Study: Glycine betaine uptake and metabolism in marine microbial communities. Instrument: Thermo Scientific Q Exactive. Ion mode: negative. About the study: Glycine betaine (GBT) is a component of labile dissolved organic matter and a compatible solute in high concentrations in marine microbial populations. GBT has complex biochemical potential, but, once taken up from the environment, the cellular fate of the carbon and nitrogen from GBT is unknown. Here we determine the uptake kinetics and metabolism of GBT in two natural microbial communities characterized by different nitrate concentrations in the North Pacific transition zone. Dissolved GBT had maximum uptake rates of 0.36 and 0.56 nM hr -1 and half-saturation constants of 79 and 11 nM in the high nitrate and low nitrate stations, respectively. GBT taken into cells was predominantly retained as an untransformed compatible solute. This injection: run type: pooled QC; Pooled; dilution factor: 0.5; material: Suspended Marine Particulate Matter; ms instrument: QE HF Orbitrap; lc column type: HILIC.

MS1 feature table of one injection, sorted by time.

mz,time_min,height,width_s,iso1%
94.0286,0.08,6.9e5,5,-
87.0076,0.08,6.7e5,9,-
74.0235,0.08,6.5e5,4,-
100.0393,0.08,6.5e5,4,-
72.0079,0.08,6.3e5,24,-
87.0188,0.08,6.0e5,4,-
115.0026,0.08,5.6e5,9,-
112.0141,0.08,5.3e5,4,-
100.0028,0.08,5.3e5,4,-
71.0126,0.08,5.0e5,5,-
164.0823,0.08,4.8e5,7,-
128.0343,0.08,4.7e5,5,-
169.0512,0.08,4.2e5,7,-
155.0355,0.08,4.1e5,11,-
143.0352,0.08,4.1e5,7,-
63.9913,0.08,3.5e5,4,-
68.9945,0.08,3.2e5,5,-
112.0030,0.08,2.8e5,4,-
99.0076,0.08,2.8e5,6,-
180.9887,0.08,2.6e5,7,-
73.0157,0.08,1.8e5,10,-
188.9812,0.08,1.7e5,4,-
162.8927,0.12,4.4e5,6,-
96.9686,0.12,4.2e5,9,-
117.0182,0.13,4.0e5,25,-
61.0173,0.15,6.1e5,5,-
135.0666,0.15,4.3e5,6,-
162.0777,0.15,4.3e5,14,-
185.0827,0.15,3.9e5,9,-
227.9475,0.15,2.3e5,4,-
112.9981,0.16,7.1e5,29,-
101.0233,0.16,1.9e5,8,-
107.0370,0.16,1.9e5,13,-
154.0865,0.16,1.6e5,35,-
336.3277,0.16,1.5e5,12,-
89.0232,0.16,1.5e5,11,-
256.8464,0.18,1.9e5,13,-
311.1690,0.18,1.4e5,12,-
123.0666,0.20,5.1e5,11,-
60.9782,0.21,2.2e5,19,-
60.8695,0.23,6.9e5,10,-
281.2488,0.24,1.3e5,9,-
115.0390,0.26,1.4e5,17,-
80.9155,0.28,1.4e5,5,-
102.0549,0.28,1.3e5,18,-
227.9356,0.33,2.5e5,6,-
60.8695,0.34,6.3e5,16,-
76.9868,0.34,2.0e5,5,-
61.0051,0.34,2.0e5,22,-
61.0042,0.37,2.4e5,15,-
111.0189,0.37,1.5e5,12,-
137.9396,0.37,1.2e5,7,-
210.0784,0.42,1.2e5,7,-
80.9156,0.42,8.9e4,8,-
61.9983,0.45,2.4e5,16,-
138.9095,0.45,1.8e5,51,-
227.9274,0.47,2.3e5,9,-
100.0029,0.49,1.4e5,14,-
256.8464,0.49,1.3e5,12,-
119.0604,0.49,1.3e5,7,-
239.1401,0.50,1.3e5,13,-
61.0269,0.55,3.2e5,48,-
227.9236,0.55,2.2e5,10,-
102.0549,0.55,1.5e5,9,-
115.0390,0.57,1.6e5,38,-
87.0188,0.57,1.3e5,19,-
115.0026,0.60,1.8e5,7,-
135.8938,0.60,1.0e5,12,-
157.0511,0.63,6.6e5,12,-
186.0779,0.63,6.1e5,15,-
122.0347,0.63,4.9e5,11,-
175.0619,0.63,4.6e5,12,-
146.0715,0.63,4.4e5,10,-
225.0892,0.63,3.1e5,9,-
172.0622,0.63,3.0e5,15,-
189.0776,0.63,3.0e5,22,-
116.0244,0.63,2.4e5,13,-
187.0619,0.63,2.4e5,9,-
216.0887,0.63,2.2e5,10,-
93.0082,0.63,2.2e5,11,-
137.0347,0.63,2.1e5,11,-
227.9192,0.63,2.0e5,9,-
183.0669,0.63,1.6e5,6,-
89.0133,0.63,1.6e5,10,-
239.1059,0.63,1.6e5,13,-
164.0822,0.63,1.6e5,11,-
128.0343,0.63,1.5e5,17,-
60.8695,0.64,7.1e5,6,-
137.9396,0.66,1.3e5,17,-
123.0553,0.69,5.1e5,7,-
163.0617,0.71,7.2e5,5,-
131.0353,0.71,6.0e5,6,-
110.0348,0.71,5.7e5,7,-
177.0775,0.71,4.9e5,6,-
173.0826,0.71,3.4e5,11,-
162.0664,0.71,3.3e5,5,-
108.0556,0.71,3.3e5,12,-
123.0666,0.71,3.2e5,8,-
134.0714,0.71,3.2e5,11,-
149.0460,0.71,3.1e5,11,-
108.0192,0.71,2.6e5,11,-
121.0397,0.71,2.6e5,17,-
141.0005,0.71,2.6e5,26,-
160.0621,0.71,2.1e5,7,-
202.0731,0.71,2.0e5,9,-
146.0350,0.71,1.9e5,16,-
185.0826,0.71,1.8e5,11,-
107.0370,0.71,1.7e5,11,-
165.0775,0.71,1.7e5,11,-
135.0554,0.71,1.6e5,9,-
173.0462,0.71,1.6e5,13,-
210.0591,0.73,6.5e5,15,-
92.0494,0.73,1.7e5,69,-
178.9023,0.73,1.6e5,45,-
66.0085,0.74,6.0e5,8,-
111.0553,0.74,5.8e5,7,-
65.9972,0.74,4.9e5,9,-
99.0188,0.74,3.7e5,6,-
96.0556,0.74,3.5e5,8,-
67.0290,0.74,2.9e5,9,-
193.0501,0.74,2.3e5,26,-
125.0346,0.74,2.0e5,9,-
74.0235,0.74,2.0e5,4,-
227.9133,0.74,1.9e5,5,-
157.0114,0.74,1.5e5,11,-
100.0029,0.74,1.2e5,11,-
61.0173,0.76,7.3e5,16,-
61.0271,0.77,3.4e5,26,-
96.9687,0.77,1.6e5,72,-
60.8695,0.80,6.4e5,10,-
135.8938,0.80,1.1e5,7,-
80.0105,0.83,1.4e5,33,-
117.9276,0.87,6.8e5,46,-
227.9092,0.87,1.9e5,11,-
72.9919,0.87,1.4e5,27,-
96.9763,0.87,9.4e4,22,-
336.3277,0.88,1.4e5,12,-
128.0342,0.93,1.1e5,5,-
123.9010,0.94,1.3e5,10,-
95.9790,0.96,2.0e5,73,-
115.0026,0.96,1.2e5,14,-
61.0092,0.97,1.8e5,24,-
195.9055,0.97,1.2e5,11,-
228.0698,0.99,1.1e5,13,-
227.2015,1.02,1.5e5,85,-
122.9665,1.02,8.3e4,4,-
60.8695,1.04,6.0e5,18,-
61.0270,1.04,3.2e5,27,-
227.9054,1.04,1.9e5,9,-
214.0795,1.04,1.7e5,27,-
80.9156,1.04,8.8e4,9,-
97.0396,1.05,1.9e5,23,-
325.1845,1.05,1.4e5,21,-
128.0090,1.05,1.1e5,7,-
154.2740,1.05,8.9e4,6,-
105.0447,1.07,7.2e5,4,-
130.0400,1.07,6.9e5,5,-
121.0509,1.07,6.3e5,8,-
163.0617,1.07,6.2e5,7,-
92.0242,1.07,6.1e5,5,-
171.0669,1.07,6.0e5,4,-
157.0512,1.07,5.9e5,6,-
131.0353,1.07,5.9e5,9,-
159.0668,1.07,5.2e5,6,-
133.0510,1.07,5.1e5,8,-
136.0506,1.07,5.1e5,5,-
134.0350,1.07,4.8e5,7,-
118.0400,1.07,4.7e5,8,-
186.0779,1.07,4.6e5,9,-
148.0507,1.07,4.5e5,8,-
150.0664,1.07,4.2e5,10,-
147.0667,1.07,3.8e5,7,-
198.0781,1.07,3.8e5,8,-
122.0349,1.07,3.5e5,7,-
175.0618,1.07,3.4e5,8,-
146.0715,1.07,3.1e5,8,-
135.0666,1.07,2.8e5,9,-
173.0824,1.07,2.8e5,7,-
162.0665,1.07,2.7e5,9,-
149.0460,1.07,2.6e5,8,-
189.0776,1.07,2.5e5,8,-
144.0558,1.07,2.4e5,8,-
60.9571,1.07,2.4e5,7,-
177.0775,1.07,2.3e5,16,-
96.0556,1.07,2.3e5,5,-
162.0777,1.07,2.2e5,10,-
116.0244,1.07,2.1e5,8,-
183.0669,1.07,1.7e5,6,-
225.0892,1.07,1.6e5,11,-
239.1062,1.07,1.4e5,18,-
133.0396,1.07,1.4e5,7,-
167.0569,1.07,9.0e4,9,-
172.0621,1.08,2.2e5,8,-
121.0397,1.08,1.4e5,11,-
63.9994,1.10,2.0e5,5,-
87.0188,1.10,1.3e5,12,-
239.1399,1.12,1.3e5,18,-
128.0342,1.12,1.2e5,9,-
68.0130,1.13,7.3e5,8,-
111.0552,1.13,6.3e5,5,-
